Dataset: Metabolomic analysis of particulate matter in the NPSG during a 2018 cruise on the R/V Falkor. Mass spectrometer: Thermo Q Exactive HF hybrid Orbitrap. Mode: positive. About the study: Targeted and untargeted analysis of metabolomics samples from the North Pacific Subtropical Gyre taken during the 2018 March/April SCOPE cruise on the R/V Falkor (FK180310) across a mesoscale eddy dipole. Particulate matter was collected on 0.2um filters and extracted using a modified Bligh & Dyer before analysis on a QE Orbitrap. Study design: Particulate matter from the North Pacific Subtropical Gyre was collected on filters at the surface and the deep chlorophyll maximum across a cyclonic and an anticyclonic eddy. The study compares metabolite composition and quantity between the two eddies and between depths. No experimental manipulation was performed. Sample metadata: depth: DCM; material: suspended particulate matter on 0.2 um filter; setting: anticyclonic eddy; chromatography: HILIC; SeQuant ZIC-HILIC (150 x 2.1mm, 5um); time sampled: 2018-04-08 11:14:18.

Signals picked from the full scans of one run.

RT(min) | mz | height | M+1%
15.20 | 124.112 | 3.7e4 | -
15.20 | 290.269 | 3.6e4 | -
15.21 | 304.212 | 4.3e4 | -
15.21 | 165.114 | 4.2e4 | -
15.21 | 152.082 | 3.9e4 | -
15.23 | 232.118 | 3.8e4 | -
15.23 | 223.945 | 3.8e4 | -
15.23 | 223.987 | 3.6e4 | -
15.24 | 246.134 | 5.9e4 | -
15.24 | 390.212 | 4.3e4 | -
15.24 | 366.212 | 4.1e4 | -
15.26 | 396.970 | 3.8e4 | -
15.27 | 283.283 | 6.0e4 | -
15.29 | 141.014 | 5.0e4 | -
15.29 | 230.175 | 3.5e4 | -
15.31 | 364.197 | 5.0e4 | -
15.31 | 140.067 | 3.9e4 | -
15.31 | 274.201 | 3.6e4 | -
15.32 | 251.164 | 3.9e4 | -
15.32 | 277.199 | 3.6e4 | -
15.32 | 276.965 | 3.3e4 | -
15.34 | 325.201 | 5.1e4 | -
15.35 | 94.546 | 2.2e5 | -
15.35 | 95.050 | 7.5e4 | -
15.35 | 256.264 | 3.7e4 | -
15.35 | 294.155 | 3.5e4 | -
15.35 | 216.123 | 3.4e4 | -
15.37 | 117.103 | 3.9e4 | -
15.37 | 241.004 | 3.6e4 | -
15.37 | 354.940 | 3.4e4 | -
15.38 | 185.154 | 5.0e4 | -
15.38 | 275.149 | 4.1e4 | -
15.38 | 161.133 | 4.1e4 | -
15.38 | 360.238 | 3.9e4 | -
15.38 | 313.164 | 3.6e4 | -
15.38 | 260.186 | 3.4e4 | -
15.41 | 232.191 | 3.8e4 | -
15.41 | 261.134 | 3.6e4 | -
15.41 | 124.112 | 3.5e4 | -
15.43 | 167.071 | 4.9e4 | -
15.43 | 207.138 | 4.8e4 | -
15.43 | 163.133 | 4.3e4 | -
15.43 | 330.191 | 3.9e4 | -
15.43 | 139.087 | 3.8e4 | -
15.43 | 121.966 | 3.5e4 | -
15.44 | 126.041 | 1.4e5 | -
15.44 | 338.217 | 5.0e4 | -
15.44 | 183.078 | 4.8e4 | -
15.44 | 418.244 | 4.1e4 | -
15.44 | 149.133 | 3.8e4 | -
15.44 | 279.159 | 3.8e4 | -
15.47 | 420.259 | 6.0e4 | -
15.49 | 95.050 | 8.3e4 | -
15.49 | 228.160 | 4.0e4 | -
15.49 | 140.997 | 4.0e4 | -
15.50 | 277.199 | 4.0e4 | -
15.50 | 324.077 | 3.9e4 | -
15.52 | 314.002 | 9.4e4 | -
15.52 | 165.064 | 8.7e4 | -
15.52 | 292.139 | 4.0e4 | -
15.52 | 330.191 | 4.0e4 | -
15.52 | 346.186 | 3.5e4 | -
15.52 | 150.027 | 3.5e4 | -
15.52 | 230.175 | 3.3e4 | -
15.53 | 207.073 | 5.9e4 | -
15.53 | 243.159 | 4.2e4 | -
15.53 | 408.259 | 4.2e4 | -
15.53 | 206.078 | 3.9e4 | -
15.53 | 184.057 | 3.8e4 | -
15.53 | 163.133 | 3.6e4 | -
15.55 | 374.217 | 5.6e4 | -
15.55 | 112.062 | 4.7e4 | -
15.58 | 172.133 | 7.4e4 | -
15.61 | 115.095 | 4.9e4 | -
15.61 | 87.056 | 4.3e4 | -
15.61 | 83.086 | 3.4e4 | -
15.62 | 245.139 | 5.2e4 | -
15.62 | 232.118 | 4.5e4 | -
15.62 | 173.117 | 4.4e4 | -
15.62 | 91.030 | 3.8e4 | -
15.62 | 313.165 | 3.6e4 | -
15.62 | 243.207 | 3.6e4 | -
15.64 | 311.185 | 5.3e4 | -
15.64 | 216.123 | 4.5e4 | -
15.64 | 183.113 | 3.4e4 | -
15.64 | 107.050 | 3.4e4 | -
15.67 | 404.264 | 3.6e4 | -
15.69 | 94.546 | 1.9e5 | -
15.69 | 231.123 | 4.6e4 | -
15.69 | 184.105 | 4.0e4 | -
15.69 | 202.108 | 3.9e4 | -
15.69 | 157.122 | 3.8e4 | -
15.70 | 297.170 | 3.9e4 | -
15.72 | 394.244 | 4.7e4 | -
15.72 | 126.103 | 4.5e4 | -
15.72 | 366.212 | 4.3e4 | -
15.72 | 260.186 | 3.8e4 | -
15.72 | 378.249 | 3.5e4 | -
15.73 | 280.176 | 5.3e4 | -
15.73 | 220.118 | 4.1e4 | -
15.73 | 295.191 | 3.7e4 | -
15.73 | 264.181 | 3.3e4 | -
15.75 | 279.159 | 3.8e4 | -
15.75 | 390.212 | 3.4e4 | -
15.76 | 228.131 | 4.0e4 | -
15.78 | 170.068 | 2.3e5 | 18
15.78 | 228.160 | 4.3e4 | -
15.78 | 408.259 | 3.4e4 | -
15.79 | 95.050 | 7.8e4 | -
15.79 | 313.165 | 4.0e4 | -
15.79 | 124.112 | 3.8e4 | -
15.81 | 437.997 | 5.0e4 | -
15.81 | 83.050 | 3.8e4 | -
15.81 | 275.149 | 3.5e4 | -
15.81 | 107.050 | 3.5e4 | -
15.82 | 226.107 | 4.1e4 | -
15.82 | 142.086 | 4.1e4 | -
15.82 | 267.977 | 3.7e4 | -
15.82 | 219.989 | 3.5e4 | -
15.82 | 143.082 | 3.4e4 | -
15.84 | 226.144 | 4.6e4 | -
15.85 | 165.064 | 8.6e4 | -
15.85 | 183.078 | 4.6e4 | -
15.85 | 207.138 | 3.7e4 | -
15.87 | 163.133 | 3.8e4 | -
15.87 | 119.069 | 3.7e4 | -
15.87 | 289.164 | 3.6e4 | -
15.88 | 390.249 | 4.7e4 | -
15.88 | 149.133 | 4.3e4 | -
15.88 | 121.966 | 4.2e4 | -
15.88 | 125.986 | 3.9e4 | -
15.88 | 128.107 | 3.7e4 | -
15.88 | 356.280 | 3.6e4 | -
15.88 | 124.112 | 3.5e4 | -
15.88 | 106.066 | 3.3e4 | -
15.90 | 332.170 | 3.9e4 | -
15.94 | 87.056 | 4.1e4 | -
15.97 | 299.981 | 5.6e4 | -
15.97 | 190.050 | 4.5e4 | -
15.97 | 360.238 | 4.3e4 | -
15.99 | 226.021 | 1.0e5 | -
15.99 | 241.004 | 4.6e4 | -
15.99 | 167.143 | 4.3e4 | -
15.99 | 280.176 | 4.2e4 | -
15.99 | 272.186 | 3.3e4 | -
15.99 | 228.131 | 3.3e4 | -
15.99 | 232.118 | 3.3e4 | -
16.01 | 94.546 | 1.9e5 | -
16.01 | 184.075 | 5.3e4 | -
16.01 | 160.097 | 4.2e4 | -
16.01 | 220.118 | 4.1e4 | -
16.01 | 285.030 | 3.8e4 | -
16.02 | 261.133 | 4.7e4 | -
16.02 | 207.102 | 3.9e4 | -
16.04 | 408.223 | 5.3e4 | -
16.04 | 126.091 | 3.9e4 | -
16.04 | 274.201 | 3.7e4 | -
16.04 | 259.118 | 3.4e4 | -
16.05 | 117.103 | 3.9e4 | -
16.07 | 136.022 | 4.1e4 | -
16.08 | 394.244 | 4.8e4 | -
16.08 | 139.087 | 3.9e4 | -
16.10 | 84.081 | 4.3e4 | -
16.10 | 105.954 | 3.4e4 | -
16.11 | 185.026 | 4.1e4 | -
16.13 | 341.196 | 4.6e4 | -
16.13 | 90.055 | 3.5e4 | -
16.14 | 138.028 | 1.1e5 | -
16.14 | 212.986 | 8.4e4 | -
16.14 | 181.048 | 7.3e4 | -
16.14 | 315.180 | 4.3e4 | -
16.16 | 167.067 | 1.3e5 | -
16.16 | 95.050 | 9.5e4 | -
16.16 | 352.233 | 5.5e4 | -
16.16 | 112.062 | 4.4e4 | -
16.16 | 222.149 | 4.3e4 | -
16.16 | 165.114 | 4.2e4 | -
16.16 | 191.107 | 3.8e4 | -
16.16 | 143.107 | 3.8e4 | -
16.17 | 200.042 | 1.3e5 | -
16.17 | 173.117 | 4.2e4 | -
16.17 | 266.160 | 3.8e4 | -
16.17 | 332.170 | 3.7e4 | -
16.17 | 285.030 | 3.4e4 | -
16.19 | 147.113 | 6.6e4 | -
16.19 | 278.212 | 4.2e4 | -
16.19 | 152.082 | 3.9e4 | -
16.19 | 202.108 | 3.7e4 | -
16.19 | 231.123 | 3.7e4 | -
16.19 | 408.259 | 3.7e4 | -
16.20 | 199.006 | 1.5e5 | -
16.20 | 150.027 | 4.6e4 | -
16.20 | 338.217 | 4.5e4 | -
16.20 | 243.207 | 4.0e4 | -
16.20 | 366.212 | 3.8e4 | -
16.20 | 308.207 | 3.8e4 | -
16.22 | 184.181 | 5.0e4 | -
16.22 | 306.155 | 4.6e4 | -
16.22 | 406.244 | 4.5e4 | -
16.22 | 260.186 | 3.6e4 | -
16.22 | 232.191 | 3.5e4 | -
16.22 | 175.112 | 3.4e4 | -
16.22 | 346.186 | 3.4e4 | -
16.22 | 356.280 | 3.3e4 | -
16.23 | 324.077 | 4.0e4 | -
16.25 | 111.056 | 9.8e4 | -
16.25 | 292.139 | 4.2e4 | -
16.26 | 83.086 | 3.5e4 | -
16.28 | 124.038 | 1.4e5 | -
16.28 | 378.249 | 3.8e4 | -
16.28 | 107.050 | 3.8e4 | -
16.28 | 287.149 | 3.4e4 | -
16.29 | 222.057 | 7.2e4 | -
16.29 | 140.067 | 4.0e4 | -
16.29 | 126.091 | 3.6e4 | -
16.29 | 350.181 | 3.6e4 | -
16.29 | 128.107 | 3.6e4 | -
16.31 | 143.004 | 4.6e4 | -
16.31 | 231.123 | 3.6e4 | -
16.31 | 272.186 | 3.6e4 | -
16.32 | 240.022 | 1.2e5 | -
16.32 | 183.078 | 3.4e4 | -
16.34 | 94.546 | 2.1e5 | -
16.34 | 249.185 | 4.6e4 | -
16.34 | 192.102 | 4.5e4 | -
16.34 | 159.117 | 3.8e4 | -
16.34 | 279.159 | 3.6e4 | -
16.34 | 115.095 | 3.4e4 | -
16.37 | 165.064 | 1.1e5 | -
16.37 | 143.067 | 4.2e4 | -
16.37 | 149.133 | 3.8e4 | -
16.37 | 167.071 | 3.7e4 | -
16.37 | 199.169 | 3.6e4 | -
16.39 | 251.164 | 3.9e4 | -
16.39 | 83.086 | 3.3e4 | -
16.42 | 171.959 | 9.7e4 | -
16.43 | 269.011 | 1.8e5 | -
16.45 | 241.004 | 3.9e4 | -
16.45 | 226.144 | 3.7e4 | -
16.45 | 294.155 | 3.7e4 | -
16.45 | 107.050 | 3.3e4 | -
16.49 | 230.175 | 3.8e4 | -
16.51 | 391.284 | 5.2e4 | -
16.51 | 360.202 | 3.9e4 | -
16.51 | 274.201 | 3.5e4 | -
16.51 | 287.149 | 3.5e4 | -
16.51 | 91.030 | 3.3e4 | -
16.52 | 352.980 | 3.8e4 | -
16.52 | 132.965 | 3.8e4 | -
16.52 | 207.102 | 3.3e4 | -
16.52 | 136.022 | 3.3e4 | -
16.54 | 208.040 | 3.3e4 | -
16.58 | 94.546 | 2.0e5 | -
16.58 | 366.212 | 4.1e4 | -
16.58 | 279.159 | 3.6e4 | -
16.61 | 297.170 | 3.7e4 | -
16.63 | 408.259 | 3.3e4 | -
16.65 | 94.546 | 2.1e5 | -
16.65 | 253.180 | 4.7e4 | -
16.65 | 356.279 | 3.5e4 | -
16.65 | 236.953 | 3.4e4 | -
16.66 | 140.015 | 4.2e4 | -
16.66 | 143.004 | 3.6e4 | -
16.66 | 96.089 | 3.3e4 | -
16.69 | 348.238 | 3.4e4 | -
16.71 | 183.078 | 4.1e4 | -
16.71 | 157.122 | 3.3e4 | -
16.74 | 278.212 | 3.8e4 | -
16.74 | 220.118 | 3.4e4 | -
16.75 | 214.144 | 3.7e4 | -
16.77 | 115.087 | 9.4e4 | -
16.77 | 277.199 | 3.5e4 | -
16.78 | 304.212 | 4.3e4 | -
16.78 | 280.176 | 4.3e4 | -
16.78 | 143.030 | 3.7e4 | -
16.80 | 227.018 | 1.1e5 | -
16.80 | 160.097 | 4.4e4 | -
16.80 | 436.254 | 4.2e4 | -
16.80 | 105.954 | 4.0e4 | -
16.80 | 150.027 | 3.8e4 | -
16.80 | 175.112 | 3.7e4 | -
16.81 | 207.138 | 4.1e4 | -
16.81 | 496.917 | 3.8e4 | -
16.81 | 338.217 | 3.7e4 | -
16.81 | 126.092 | 3.4e4 | -
16.83 | 315.180 | 3.9e4 | -
16.83 | 143.067 | 3.7e4 | -
16.83 | 266.160 | 3.7e4 | -
16.84 | 94.546 | 2.1e5 | -
16.84 | 352.197 | 6.1e4 | -
16.84 | 83.050 | 4.3e4 | -
16.84 | 271.190 | 3.3e4 | -
16.86 | 224.128 | 4.3e4 | -
16.86 | 261.133 | 3.7e4 | -
16.87 | 222.149 | 3.8e4 | -
16.87 | 165.114 | 3.5e4 | -
16.87 | 318.155 | 3.5e4 | -
16.89 | 140.107 | 4.8e4 | -
16.89 | 140.015 | 3.3e4 | -
16.89 | 212.212 | 3.3e4 | -
16.90 | 138.055 | 4.2e4 | -
16.90 | 408.259 | 3.8e4 | -
16.93 | 267.977 | 4.7e4 | -
16.93 | 218.103 | 3.7e4 | -
16.93 | 83.086 | 3.4e4 | -
16.97 | 160.013 | 3.5e4 | -
16.97 | 112.062 | 3.5e4 | -
16.98 | 167.047 | 1.1e5 | -
16.98 | 154.005 | 4.9e4 | -
16.98 | 143.070 | 4.6e4 | -
16.98 | 350.181 | 3.8e4 | -
16.98 | 143.004 | 3.5e4 | -
16.98 | 126.103 | 3.5e4 | -
16.98 | 360.238 | 3.3e4 | -
17.00 | 314.997 | 8.5e4 | -
17.00 | 142.086 | 4.1e4 | -
17.00 | 167.071 | 4.0e4 | -
17.00 | 228.159 | 3.9e4 | -
17.00 | 119.069 | 3.8e4 | -
17.00 | 183.033 | 3.8e4 | -
17.00 | 325.202 | 3.6e4 | -
17.00 | 294.155 | 3.4e4 | -
17.01 | 84.081 | 3.7e4 | -
17.01 | 273.170 | 3.6e4 | -
17.01 | 153.102 | 3.5e4 | -
17.07 | 199.169 | 3.8e4 | -
17.07 | 224.128 | 3.6e4 | -
17.09 | 231.123 | 3.5e4 | -
17.09 | 143.067 | 3.4e4 | -
17.10 | 227.212 | 4.5e4 | -
17.10 | 152.128 | 4.1e4 | -
17.10 | 292.139 | 3.7e4 | -
17.10 | 207.102 | 3.5e4 | -
17.10 | 352.980 | 3.4e4 | -
17.10 | 226.144 | 3.4e4 | -
17.13 | 299.149 | 4.1e4 | -
17.13 | 145.934 | 3.7e4 | -
17.13 | 128.107 | 3.7e4 | -
17.13 | 140.015 | 3.6e4 | -
17.13 | 212.212 | 3.5e4 | -
17.13 | 360.202 | 3.3e4 | -
17.13 | 191.107 | 3.3e4 | -
17.13 | 89.060 | 3.3e4 | -
17.15 | 279.159 | 3.9e4 | -
17.15 | 192.102 | 3.9e4 | -
17.15 | 280.176 | 3.8e4 | -
17.15 | 214.144 | 3.7e4 | -
17.15 | 124.112 | 3.7e4 | -
17.15 | 152.082 | 3.7e4 | -
17.15 | 251.164 | 3.6e4 | -
17.15 | 239.964 | 3.4e4 | -
17.15 | 185.026 | 3.4e4 | -
17.16 | 496.918 | 3.9e4 | -
17.16 | 196.097 | 3.7e4 | -
17.16 | 418.244 | 3.5e4 | -
17.16 | 282.970 | 3.3e4 | -
17.18 | 143.082 | 3.5e4 | -
17.18 | 126.103 | 3.4e4 | -
17.18 | 272.149 | 3.4e4 | -
17.18 | 410.238 | 3.3e4 | -
17.19 | 137.060 | 3.9e4 | -
17.21 | 201.039 | 1.4e5 | -
17.21 | 169.170 | 3.2e4 | -
17.22 | 157.029 | 1.7e5 | -
17.24 | 105.954 | 3.5e4 | -
17.25 | 112.084 | 4.8e4 | -
17.25 | 241.004 | 4.0e4 | -
17.25 | 408.259 | 3.3e4 | -
17.27 | 157.980 | 6.5e4 | -
17.27 | 232.118 | 3.6e4 | -
17.30 | 224.128 | 4.2e4 | -
17.30 | 83.050 | 3.7e4 | -
17.32 | 249.185 | 4.6e4 | -
17.32 | 126.091 | 3.9e4 | -
17.32 | 287.149 | 3.3e4 | -
17.33 | 324.077 | 3.9e4 | -
17.33 | 208.039 | 3.7e4 | -
17.35 | 257.933 | 6.3e4 | -
17.35 | 356.280 | 3.7e4 | -
17.35 | 207.138 | 3.6e4 | -
17.36 | 220.118 | 3.3e4 | -
17.38 | 158.165 | 6.0e4 | -
17.38 | 242.139 | 4.3e4 | -
17.38 | 126.103 | 3.5e4 | -
17.39 | 306.155 | 4.8e4 | -
17.39 | 436.254 | 4.1e4 | -
17.39 | 202.108 | 3.8e4 | -
17.39 | 117.103 | 3.7e4 | -
17.39 | 390.212 | 3.6e4 | -
17.39 | 207.102 | 3.5e4 | -
17.39 | 338.217 | 3.5e4 | -
17.39 | 266.160 | 3.4e4 | -
17.39 | 315.180 | 3.4e4 | -
17.41 | 90.056 | 4.1e4 | -
17.41 | 297.170 | 3.8e4 | -
17.41 | 378.249 | 3.5e4 | -
17.41 | 325.201 | 3.4e4 | -
17.42 | 112.062 | 4.0e4 | -
17.44 | 185.026 | 3.4e4 | -
17.47 | 341.104 | 3.4e4 | -
